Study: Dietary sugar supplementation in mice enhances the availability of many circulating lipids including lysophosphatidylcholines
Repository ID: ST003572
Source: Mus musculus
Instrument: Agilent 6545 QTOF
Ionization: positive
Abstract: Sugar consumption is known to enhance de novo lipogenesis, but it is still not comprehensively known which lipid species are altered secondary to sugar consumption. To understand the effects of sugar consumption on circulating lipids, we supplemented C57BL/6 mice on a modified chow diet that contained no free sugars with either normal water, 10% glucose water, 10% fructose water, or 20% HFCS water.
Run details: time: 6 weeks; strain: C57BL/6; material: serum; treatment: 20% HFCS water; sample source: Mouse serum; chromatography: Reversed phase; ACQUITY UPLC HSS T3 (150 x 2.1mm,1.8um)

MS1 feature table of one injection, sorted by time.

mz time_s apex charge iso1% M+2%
175.1 114 8.2e2 - - -
447.3 114 5.6e2 - - -
183.2 114 3.2e2 - - -
368.3 115 1.3e3 - - -
357.2 115 7.0e2 - - -
219.1 115 4.2e2 - - -
211.2 115 1.1e3 - - -
425.3 115 1.1e3 - - -
514.4 116 5.5e2 - - -
249.2 116 3.5e2 - - -
163.1 116 2.0e3 - - -
351.2 116 1.1e3 - - -
622.4 116 7.4e2 - - -
461.3 117 2.0e3 - - -
601.4 117 6.4e2 - - -
246.2 117 8.6e2 - - -
407.2 117 7.2e2 - - -
418.2 117 6.3e2 - - -
371.2 117 6.1e2 - - -
283.1 117 5.9e2 - - -
527.3 117 3.9e2 - - -
601.9 117 3.6e2 - - -
241.2 117 3.6e2 - - -
207.1 117 3.3e2 - - -
508.2 118 1.0e3 - - -
219.2 118 9.3e2 - - -
623.4 118 6.3e2 - - -
189.1 118 6.1e2 - - -
177.1 118 4.5e2 - - -
157.1 118 4.1e2 - - -
250.2 118 3.2e2 - - -
254.2 118 3.2e2 - - -
811.3 118 1.8e3 1 55 23
446.3 118 1.7e3 - - -
505.3 118 1.6e3 1 32 -
185.1 118 9.9e2 - - -
588.4 118 5.4e2 - - -
159.1 119 1.0e3 - - -
158.2 119 8.3e2 - - -
462.3 119 4.8e2 - - -
557.3 119 8.3e2 - - -
445.2 119 7.6e2 - - -
533.3 119 5.3e2 - - -
223.2 119 5.0e2 - - -
231.1 119 4.5e2 - - -
233.1 119 3.9e2 - - -
413.2 119 3.5e2 - - -
203.1 120 1.1e3 - - -
327.2 120 5.2e2 - - -
433.2 120 1.2e3 - - -
279.1 120 5.1e2 - - -
462.3 120 4.5e2 - - -
223.2 120 4.5e2 - - -
535.8 121 7.0e2 - - -
372.3 121 3.7e2 - - -
557.9 121 5.1e2 - - -
230.2 121 3.3e2 - - -
477.3 122 9.7e2 - - -
579.9 122 3.9e2 - - -
446.2 122 1.3e3 - - -
748.8 122 1.2e3 - - -
964.6 122 5.8e2 - - -
309.1 123 1.0e3 - - -
579.4 123 6.6e2 - - -
1452.7 123 3.2e2 - - -
491.3 123 1.0e3 - - -
535.3 123 7.7e2 1 41 -
409.3 123 5.5e2 - - -
251.2 123 4.5e2 - - -
483.4 123 4.2e2 - - -
237.1 123 3.6e2 - - -
469.3 124 1.2e3 - - -
456.3 124 1.0e3 - - -
920.6 124 1.0e3 - - -
374.9 124 1.9e3 - - -
1276.7 124 6.1e2 - - -
251.1 124 5.7e2 - - -
303.2 124 5.0e2 - - -
245.2 124 4.8e2 - - -
1008.6 124 3.6e2 - - -
385.2 124 3.6e2 - - -
254.2 124 3.2e2 - - -
513.3 125 1.0e3 - - -
253.2 125 7.7e2 - - -
491.8 125 6.3e2 - - -
267.2 125 5.5e2 - - -
1078.8 125 5.5e2 - - -
353.4 125 4.5e2 - - -
293.2 125 3.8e2 - - -
832.5 125 1.7e3 - - -
876.5 125 1.1e3 1 54 -
513.8 125 6.8e2 - - -
902.8 125 6.3e2 - - -
469.8 125 5.4e2 - - -
572.4 125 5.1e2 - - -
921.6 125 4.7e2 - - -
278.2 125 4.4e2 - - -
1496.6 125 3.9e2 - - -
848.5 125 3.8e2 - - -
386.3 127 6.6e2 - - -
258.2 127 4.3e2 - - -
788.5 127 2.1e3 - - -
833.5 127 7.9e2 - - -
357.2 127 6.6e2 - - -
447.8 127 4.9e2 - - -
447.3 128 9.0e2 - - -
226.2 128 5.3e2 - - -
444.3 128 4.9e2 - - -
247.2 129 6.6e2 - - -
425.3 129 4.8e2 - - -
789.5 130 9.8e2 - - -
560.3 130 5.4e2 - - -
237.2 130 5.4e2 - - -
255.2 130 4.6e2 - - -
550.9 130 1.8e3 - - -
368.3 130 3.4e2 - - -
440.3 131 4.0e2 - - -
385.2 131 3.9e2 - - -
542.3 131 3.9e2 - - -
630.4 132 6.5e2 - - -
157.1 132 4.9e2 - - -
230.2 132 3.5e2 - - -
214.9 132 3.4e2 - - -
514.4 133 7.9e2 1 42 -
237.2 133 6.3e2 - - -
760.5 133 3.1e2 - - -
484.3 134 1.8e3 - - -
317.2 134 5.7e2 - - -
804.5 134 4.3e2 - - -
246.2 134 3.2e2 - - -
269.2 134 8.6e2 - - -
612.4 135 1.6e3 - - -
389.3 135 6.6e2 - - -
245.3 135 5.0e2 - - -
242.9 135 4.8e2 - - -
223.2 135 4.1e2 - - -
249.2 135 3.6e2 - - -
412.9 135 3.2e2 - - -
502.3 136 7.1e2 - - -
415.2 137 9.2e2 - - -
613.4 137 6.5e2 - - -
265.3 137 4.3e2 - - -
1254.7 137 3.3e2 - - -
568.3 138 1.2e3 - - -
524.3 138 7.6e2 - - -
272.3 138 1.5e3 - - -
240.2 138 1.3e3 - - -
725.0 138 8.0e2 - - -
484.0 139 8.1e2 - - -
323.2 139 3.6e2 - - -
171.1 139 3.5e2 - - -
764.8 139 3.2e2 - - -
725.5 139 8.7e2 - - -
483.6 139 7.8e2 - - -
704.9 139 5.8e2 - - -
304.3 139 5.1e2 - - -
213.2 139 4.5e2 - - -
285.2 140 3.7e2 - - -
498.8 140 1.7e3 - - -
569.4 140 4.5e2 - - -
254.3 140 9.3e2 - - -
267.2 140 7.7e2 - - -
270.3 140 7.3e2 - - -
726.0 140 5.6e2 - - -
996.6 140 5.0e2 - - -
225.2 140 4.4e2 - - -
290.3 140 4.3e2 - - -
307.2 140 3.6e2 - - -
946.8 141 9.5e2 - - -
256.2 141 3.6e2 - - -
499.3 141 7.2e2 - - -
760.5 141 3.4e2 - - -
302.2 142 1.2e3 - - -
528.4 142 3.3e2 - - -
499.8 142 3.1e2 - - -
214.3 142 5.5e2 - - -
335.2 142 5.0e2 - - -
572.4 142 3.1e2 - - -
480.3 143 4.1e2 - - -
186.2 143 4.0e2 - - -
409.2 144 2.0e3 1 27 -
1122.7 144 7.3e2 - - -
1452.7 144 3.1e2 - - -
272.3 144 7.1e2 - - -
425.1 144 3.2e2 - - -
256.3 145 6.0e2 - - -
184.2 146 4.6e2 - - -
431.2 146 1.1e3 1 35 -
370.2 146 3.7e2 - - -
458.3 147 3.7e2 - - -
379.2 147 1.8e3 1 23 -
542.4 147 1.2e3 1 30 -
444.3 147 3.5e2 - - -
331.1 148 1.0e3 - - -
291.2 148 5.3e2 - - -
470.3 148 3.7e2 - - -
1496.6 148 3.5e2 - - -
616.5 148 1.6e3 1 46 -
313.2 148 1.4e3 - - -
572.4 148 4.6e2 - - -
395.1 148 3.8e2 - - -
456.3 149 1.5e3 1 35 -
357.3 149 8.8e2 - - -
386.2 149 5.1e2 - - -
726.0 149 3.2e2 - - -
369.2 149 1.2e3 - - -
269.2 150 4.9e2 - - -
786.5 151 5.5e2 - - -
251.2 151 3.6e2 - - -
393.8 151 9.3e2 1 41 -
280.3 151 8.1e2 - - -
223.2 151 4.5e2 - - -
371.3 151 3.4e2 - - -
265.3 152 5.2e2 - - -
256.3 152 4.5e2 - - -
760.5 152 4.2e2 - - -
390.9 152 3.8e2 - - -
394.3 152 3.6e2 - - -
764.8 152 3.2e2 - - -
297.2 152 1.3e3 - - -
279.2 152 6.2e2 - - -
370.3 153 1.9e3 1 30 -
410.2 153 3.9e2 - - -
235.1 153 3.8e2 - - -
214.9 153 3.4e2 - - -
251.2 154 1.0e3 - - -
251.1 154 8.8e2 - - -
502.4 154 3.6e2 - - -
186.2 155 1.1e3 - - -
212.2 155 9.1e2 - - -
323.1 155 8.7e2 - - -
473.4 155 8.3e2 - - -
221.1 155 4.5e2 - - -
1254.7 155 3.4e2 - - -
474.4 155 4.4e2 - - -
405.1 155 4.3e2 - - -
487.4 156 1.3e3 1 40 -
501.4 156 8.0e2 - - -
528.4 157 3.5e2 - - -
566.8 157 3.1e2 - - -
295.2 157 8.8e2 - - -
334.3 158 4.0e2 - - -
282.3 158 7.2e2 - - -
568.3 158 4.7e2 - - -
227.2 158 4.0e2 - - -
726.8 159 1.2e3 - - -
231.2 159 1.2e3 - - -
219.1 159 6.5e2 - - -
1320.7 159 6.0e2 - - -
483.6 159 4.4e2 - - -
237.2 159 4.3e2 - - -
335.2 159 4.1e2 - - -
515.4 159 3.6e2 - - -
630.4 160 4.4e2 - - -
403.3 160 3.4e2 - - -
382.3 161 5.0e2 - - -
675.5 161 5.0e2 - - -
337.2 161 3.5e2 - - -
880.8 162 3.3e2 - - -
447.2 162 3.3e2 - - -
674.5 162 9.6e2 - - -
249.1 162 4.8e2 - - -
534.3 164 4.5e2 - - -
279.3 164 4.1e2 - - -
348.3 165 3.4e2 - - -
600.4 165 7.3e2 - - -
390.9 165 4.8e2 - - -
470.3 166 1.9e3 - - -
413.2 166 3.7e2 - - -
572.4 166 3.3e2 - - -
313.1 166 8.3e2 - - -
370.2 166 7.3e2 - - -
309.3 166 3.2e2 - - -
568.3 167 3.7e2 - - -
220.2 168 7.2e2 - - -
471.3 168 5.2e2 - - -
324.1 168 3.9e2 - - -
242.9 168 3.5e2 - - -
924.8 168 1.1e3 - - -
386.2 168 6.5e2 - - -
1474.7 168 4.2e2 - - -
424.2 168 3.4e2 - - -
299.2 169 4.6e2 - - -
323.1 169 1.2e3 - - -
251.1 169 1.2e3 - - -
410.2 169 6.6e2 - - -
748.8 170 9.7e2 - - -
675.9 171 4.2e2 - - -
697.4 171 3.8e2 - - -
1100.8 172 8.2e2 - - -
675.4 172 6.0e2 - - -
286.3 172 3.7e2 - - -
1452.7 172 3.5e2 - - -
968.8 173 5.0e2 - - -
242.9 173 3.5e2 - - -
302.3 174 1.0e3 - - -
653.4 174 8.5e2 - - -
323.3 174 5.1e2 - - -
283.2 174 4.3e2 - - -
610.4 174 3.7e2 - - -
449.1 175 1.3e3 - - -
295.2 175 9.1e2 - - -
522.2 175 7.6e2 - - -
748.8 175 1.2e3 - - -
606.3 175 5.6e2 - - -
588.8 176 4.1e2 - - -
593.3 176 3.1e2 - - -
653.9 176 6.3e2 - - -
716.4 176 3.6e2 - - -
631.4 177 1.1e3 - - -
848.5 177 3.5e2 - - -
278.2 177 8.4e2 - - -
592.3 177 7.8e2 - - -
1144.7 177 5.5e2 - - -
669.5 177 4.1e2 - - -
256.3 177 4.0e2 - - -
412.9 177 3.7e2 - - -
631.9 178 7.6e2 - - -
804.5 178 4.0e2 - - -
1113.7 179 3.2e2 - - -
587.4 179 1.5e3 1 36 -
647.4 179 4.4e2 - - -
567.3 179 4.3e2 - - -
609.4 180 1.3e3 - - -
515.4 180 1.3e3 - - -
609.9 180 9.4e2 - - -
468.3 180 7.9e2 - - -
625.4 180 5.3e2 - - -
487.4 181 1.6e3 1 41 -
566.3 181 1.1e3 - - -
277.2 181 6.4e2 - - -
1156.7 181 3.2e2 - - -
528.9 182 8.5e2 - - -
603.4 182 7.9e2 - - -
1112.7 182 4.1e2 - - -
587.9 182 1.2e3 - - -
732.5 182 6.2e2 1 47 -
658.5 182 5.2e2 - - -
565.4 183 2.0e3 1 28 -
502.4 183 1.1e3 - - -
581.4 184 6.9e2 - - -
258.3 184 4.4e2 - - -
543.8 185 1.4e3 - - -
565.9 185 1.1e3 1 33 -
500.3 185 9.7e2 - - -
1068.6 185 7.1e2 1 64 -
516.4 185 6.7e2 - - -
200.2 185 5.5e2 - - -
242.9 185 3.6e2 - - -
288.3 185 3.6e2 - - -
581.9 185 4.6e2 - - -
521.3 186 2.0e3 - - -
245.2 186 8.6e2 - - -
559.4 186 7.6e2 - - -
219.2 186 1.1e3 - - -
1496.6 186 4.1e2 - - -
336.2 186 4.0e2 - - -
334.2 187 1.2e3 - - -
399.2 187 8.8e2 - - -
372.3 187 6.7e2 - - -
241.2 187 4.8e2 - - -
521.8 187 1.2e3 - - -
371.3 187 5.3e2 - - -
298.3 188 1.3e3 - - -
486.3 188 1.1e3 - - -
499.3 188 1.9e3 - - -
268.3 188 5.7e2 - - -
522.3 188 4.9e2 - - -
1024.6 189 1.2e3 1 57 -
371.3 189 1.0e3 - - -
640.4 189 6.3e2 1 55 -
559.9 189 5.1e2 - - -
537.9 189 4.8e2 - - -
251.2 189 3.6e2 - - -
537.4 190 7.7e2 - - -
371.3 190 1.1e3 - - -
477.8 190 7.1e2 - - -
980.6 191 1.7e3 1 61 22
515.4 191 9.1e2 - - -
640.9 191 7.9e2 - - -
458.3 191 3.7e2 - - -
331.2 192 6.8e2 - - -
515.9 192 4.9e2 - - -
477.3 192 1.1e3 1 32 -
163.1 192 3.9e2 - - -
493.4 193 7.9e2 - - -
412.9 193 3.5e2 - - -
499.8 193 1.1e3 - - -
455.8 194 4.1e2 - - -
937.6 194 1.3e3 1 35 -
567.4 194 6.9e2 - - -
455.3 194 5.4e2 - - -
471.8 194 4.7e2 - - -
592.3 195 4.3e2 - - -
493.9 195 4.0e2 - - -
471.3 196 7.3e2 - - -
850.5 196 5.3e2 - - -
332.3 196 5.1e2 - - -
535.3 196 4.1e2 - - -
894.6 197 5.3e2 - - -
